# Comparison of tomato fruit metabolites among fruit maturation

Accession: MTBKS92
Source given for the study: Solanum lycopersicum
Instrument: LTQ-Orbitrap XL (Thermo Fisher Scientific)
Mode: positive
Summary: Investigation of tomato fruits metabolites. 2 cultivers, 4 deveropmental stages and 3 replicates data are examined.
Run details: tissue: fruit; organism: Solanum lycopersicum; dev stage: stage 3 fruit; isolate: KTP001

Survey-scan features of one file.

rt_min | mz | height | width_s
56.49 | 578.194 | 4.6e4 | 16
56.49 | 578.213 | 4.3e4 | 11
56.52 | 195.088 | 1.4e5 | 113
56.58 | 283.175 | 6.6e4 | 54
56.58 | 199.312 | 6.2e4 | 7
56.61 | 465.378 | 1.1e5 | 43
56.61 | 370.331 | 5.0e4 | 22
56.65 | 483.408 | 2.6e5 | 49
56.65 | 263.237 | 1.5e5 | 19
56.65 | 239.149 | 9.7e4 | 55
56.65 | 107.070 | 7.1e4 | 50
56.68 | 245.226 | 9.0e4 | 21
56.68 | 327.132 | 4.5e4 | 21
56.68 | 422.384 | 4.3e4 | 56
56.71 | 421.352 | 2.0e5 | 51
56.77 | 151.097 | 1.7e5 | 52
56.77 | 378.329 | 9.2e4 | 50
56.77 | 466.410 | 3.5e4 | 51
56.80 | 235.186 | 6.7e4 | 15
56.84 | 199.309 | 5.6e4 | 15
56.90 | 394.353 | 2.8e5 | 54
56.90 | 333.300 | 1.9e5 | 50
56.93 | 350.326 | 1.7e5 | 47
56.93 | 378.358 | 6.1e4 | 47
57.03 | 199.313 | 7.4e4 | 30
57.03 | 577.880 | 3.7e4 | 17
57.06 | 145.050 | 2.2e5 | 199
57.06 | 237.087 | 8.3e4 | 1444
57.06 | 327.162 | 3.4e4 | 15
57.09 | 127.039 | 1.7e5 | 575
57.12 | 577.932 | 4.3e4 | 27
57.16 | 289.274 | 4.2e4 | 51
57.28 | 235.186 | 6.5e4 | 49
57.31 | 336.326 | 2.8e5 | 19
57.31 | 130.526 | 3.9e4 | 49
57.35 | 577.859 | 3.8e4 | 13
57.38 | 577.909 | 3.4e4 | 17
57.44 | 199.314 | 5.6e4 | 21
57.44 | 577.985 | 4.2e4 | 11
57.47 | 235.184 | 7.9e4 | 38
57.47 | 235.175 | 6.3e4 | 51
57.47 | 111.020 | 5.1e4 | 46
57.53 | 236.092 | 4.0e4 | 97
57.57 | 280.263 | 9.9e4 | 40
57.57 | 327.130 | 3.7e4 | 15
57.66 | 327.124 | 4.3e4 | 13
57.76 | 268.263 | 1.4e5 | 23
57.76 | 577.887 | 3.5e4 | 38
57.95 | 578.047 | 3.4e4 | 13
57.98 | 199.315 | 6.2e4 | 30
57.98 | 235.188 | 4.3e4 | 15
58.01 | 577.941 | 4.3e4 | 21
58.07 | 577.921 | 4.9e4 | 10
58.17 | 122.964 | 4.1e4 | 376
58.33 | 577.998 | 3.8e4 | 28
58.36 | 195.088 | 1.4e5 | 121
58.36 | 235.176 | 7.7e4 | 9
58.42 | 199.316 | 6.4e4 | 25
58.42 | 327.097 | 4.4e4 | 17
58.45 | 577.873 | 3.8e4 | 19
58.48 | 145.050 | 2.1e5 | 388
58.48 | 235.175 | 5.3e4 | 19
58.52 | 327.108 | 5.2e4 | 32
58.58 | 577.804 | 4.1e4 | 19
58.61 | 577.691 | 3.7e4 | 15
58.64 | 327.123 | 6.0e4 | 11
58.68 | 463.131 | 1.7e5 | 17
58.68 | 445.120 | 7.1e4 | 19
58.68 | 371.101 | 4.0e4 | 21
58.68 | 480.157 | 3.8e4 | 19
58.74 | 327.113 | 5.4e4 | 41
58.74 | 578.176 | 3.6e4 | 6
58.80 | 327.127 | 4.0e4 | 23
58.83 | 578.354 | 4.4e4 | 11
58.87 | 327.120 | 5.2e4 | 9
58.93 | 311.294 | 3.5e4 | 38
58.99 | 199.317 | 7.0e4 | 27
58.99 | 327.108 | 6.4e4 | 15
58.99 | 577.969 | 4.8e4 | 13
59.06 | 804.605 | 8.8e4 | 56
59.06 | 540.612 | 3.7e4 | 28
59.12 | 235.175 | 5.8e4 | 45
59.21 | 699.525 | 3.5e4 | 58
59.24 | 760.578 | 2.0e5 | 58
59.24 | 235.184 | 8.8e4 | 30
59.24 | 718.558 | 3.7e4 | 36
59.27 | 567.447 | 5.2e4 | 53
59.30 | 674.532 | 4.8e4 | 54
59.30 | 578.102 | 3.6e4 | 29
59.36 | 578.317 | 4.0e4 | 12
59.39 | 578.184 | 4.5e4 | 26
59.39 | 578.122 | 4.4e4 | 13
59.42 | 327.201 | 4.4e4 | 51
59.45 | 523.420 | 5.3e4 | 55
59.51 | 352.321 | 2.4e5 | 26
59.51 | 199.318 | 6.4e4 | 48
59.51 | 327.104 | 5.9e4 | 14
59.53 | 235.176 | 6.0e4 | 42
59.53 | 630.506 | 4.4e4 | 54
59.53 | 655.499 | 4.2e4 | 56
59.56 | 611.473 | 4.6e4 | 50
59.59 | 283.175 | 4.8e4 | 66
59.62 | 199.321 | 5.8e4 | 12
59.62 | 353.324 | 5.6e4 | 28
59.74 | 542.454 | 4.3e4 | 61
59.77 | 577.890 | 3.6e4 | 13
59.86 | 239.149 | 8.5e4 | 71
59.89 | 327.094 | 6.5e4 | 18
59.89 | 199.315 | 6.2e4 | 14
59.92 | 327.087 | 5.1e4 | 9
59.95 | 195.123 | 1.1e5 | 70
59.98 | 497.424 | 2.3e5 | 61
59.98 | 541.450 | 2.2e5 | 61
59.98 | 151.096 | 1.6e5 | 13
59.98 | 199.317 | 6.7e4 | 22
59.98 | 578.229 | 3.5e4 | 14
60.04 | 235.186 | 6.7e4 | 37
60.04 | 392.373 | 4.7e4 | 56
60.04 | 578.196 | 3.9e4 | 16
60.13 | 479.394 | 8.4e4 | 59
60.13 | 155.107 | 6.3e4 | 1019
60.19 | 327.094 | 4.7e4 | 13
60.25 | 436.400 | 3.8e4 | 57
60.28 | 435.368 | 1.7e5 | 58
60.28 | 151.097 | 1.6e5 | 56
60.31 | 327.088 | 4.8e4 | 13
60.34 | 409.372 | 6.8e4 | 65
60.34 | 199.318 | 6.7e4 | 21
60.34 | 235.175 | 6.2e4 | 17
60.34 | 577.817 | 3.5e4 | 13
60.37 | 577.859 | 4.5e4 | 15
60.37 | 577.842 | 3.7e4 | 6
60.41 | 327.103 | 4.2e4 | 6
60.44 | 408.368 | 2.7e5 | 65
60.44 | 348.319 | 4.3e4 | 47
60.47 | 364.342 | 1.3e5 | 60
60.50 | 107.070 | 6.0e4 | 60
60.50 | 327.097 | 4.8e4 | 17
60.57 | 199.318 | 6.0e4 | 13
60.57 | 365.345 | 3.6e4 | 58
60.60 | 347.316 | 1.4e5 | 61
60.66 | 327.109 | 4.4e4 | 17
60.79 | 577.999 | 3.8e4 | 26
60.79 | 303.289 | 3.5e4 | 56
60.82 | 199.315 | 8.5e4 | 19
60.82 | 577.838 | 4.5e4 | 11
60.82 | 199.313 | 4.1e4 | 22
60.82 | 578.067 | 3.5e4 | 23
60.97 | 540.612 | 4.9e4 | 31
60.97 | 577.928 | 3.5e4 | 28
61.02 | 195.088 | 1.1e5 | 58
61.05 | 811.418 | 5.8e4 | 16
61.08 | 235.187 | 5.5e4 | 8
61.10 | 327.114 | 3.5e4 | 8
61.13 | 282.286 | 1.0e5 | 16
61.13 | 282.271 | 9.3e4 | 16
61.13 | 235.174 | 6.0e4 | 16
61.13 | 327.109 | 5.6e4 | 9
61.13 | 163.148 | 4.1e4 | 14
61.13 | 283.276 | 3.8e4 | 19
61.16 | 247.242 | 2.4e5 | 21
61.16 | 578.232 | 4.4e4 | 14
61.16 | 190.052 | 4.3e4 | 45
61.16 | 190.069 | 4.2e4 | 47
61.16 | 190.061 | 3.9e4 | 51
61.16 | 181.130 | 3.9e4 | 22
61.18 | 563.551 | 5.3e4 | 16
61.18 | 109.101 | 4.5e4 | 57
61.21 | 282.267 | 4.8e4 | 17
61.23 | 578.287 | 8.4e4 | 5
61.23 | 199.318 | 7.5e4 | 16
61.23 | 282.288 | 5.6e4 | 16
61.23 | 190.045 | 4.2e4 | 49
61.23 | 190.067 | 4.2e4 | 49
61.23 | 190.048 | 4.0e4 | 53
61.23 | 107.070 | 4.0e4 | 58
61.23 | 190.079 | 3.4e4 | 34
61.23 | 190.081 | 3.4e4 | 47
61.23 | 578.247 | 3.4e4 | 10
61.26 | 121.101 | 4.4e4 | 34
61.26 | 190.056 | 4.1e4 | 53
61.26 | 382.204 | 3.7e4 | 24
61.29 | 577.990 | 4.7e4 | 16
61.29 | 190.073 | 4.1e4 | 49
61.29 | 190.064 | 3.6e4 | 53
61.31 | 327.089 | 5.1e4 | 11
61.31 | 190.059 | 3.6e4 | 53
61.34 | 199.321 | 5.1e4 | 6
61.48 | 327.099 | 5.1e4 | 27
61.51 | 577.788 | 4.1e4 | 13
61.54 | 327.108 | 4.3e4 | 18
61.57 | 327.103 | 5.2e4 | 15
61.61 | 235.184 | 6.4e4 | 48
61.64 | 577.826 | 3.5e4 | 13
61.83 | 372.347 | 5.3e4 | 23
61.89 | 327.119 | 4.5e4 | 15
61.93 | 199.314 | 4.2e4 | 15
62.02 | 235.176 | 5.3e4 | 26
62.05 | 270.279 | 7.1e4 | 23
62.11 | 199.317 | 6.1e4 | 19
